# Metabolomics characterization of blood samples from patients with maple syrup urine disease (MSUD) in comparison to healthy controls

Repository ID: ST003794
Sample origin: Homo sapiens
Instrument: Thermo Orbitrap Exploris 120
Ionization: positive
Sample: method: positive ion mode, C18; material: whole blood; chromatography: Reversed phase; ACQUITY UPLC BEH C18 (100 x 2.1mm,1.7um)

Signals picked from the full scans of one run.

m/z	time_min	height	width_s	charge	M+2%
303.0577	6.22	9.1e5	3	-	-
555.3163	6.22	9.0e5	3	-	-
163.1326	6.22	8.2e5	4	-	-
323.2109	6.23	3.7e6	3	1	-
424.2502	6.23	3.2e6	3	-	-
664.4609	6.23	2.3e6	3	-	-
277.2155	6.23	1.1e6	7	-	-
351.2133	6.23	1.1e6	4	-	-
444.3674	6.24	3.1e6	3	1	-
282.2642	6.24	2.6e6	15	-	-
360.3617	6.24	1.7e6	3	-	-
197.0369	6.24	1.7e6	12	-	-
341.2676	6.24	1.7e6	3	-	-
625.3908	6.24	1.6e6	2	-	-
408.2922	6.24	1.3e6	2	-	-
312.3254	6.24	1.3e6	10	-	-
329.1658	6.24	9.5e5	9	-	-
274.1827	6.24	9.4e5	2	-	-
108.0810	6.24	9.1e5	8	-	-
286.3096	6.24	8.2e6	4	1	-
399.1772	6.24	5.6e6	3	1	-
182.9849	6.24	5.6e6	26	-	-
500.2759	6.24	3.5e6	4	1	-
259.1532	6.24	3.0e6	3	-	-
378.2477	6.24	2.9e6	3	-	-
620.4359	6.24	2.6e6	3	-	-
249.1845	6.24	2.2e6	6	-	-
576.4095	6.24	2.2e6	3	-	-
268.2995	6.24	2.0e6	3	-	-
129.0182	6.24	1.7e6	6	-	-
438.2970	6.24	1.3e6	9	-	-
470.3833	6.24	1.0e6	2	-	-
315.1944	6.24	9.9e5	2	-	-
202.0159	6.24	8.9e5	13	-	-
212.2006	6.25	6.4e6	3	-	-
414.3568	6.25	5.6e6	4	-	-
172.9562	6.25	2.5e6	22	-	-
532.3830	6.25	1.9e6	3	-	-
282.3692	6.25	1.5e6	3	-	-
522.2574	6.25	1.3e6	2	-	-
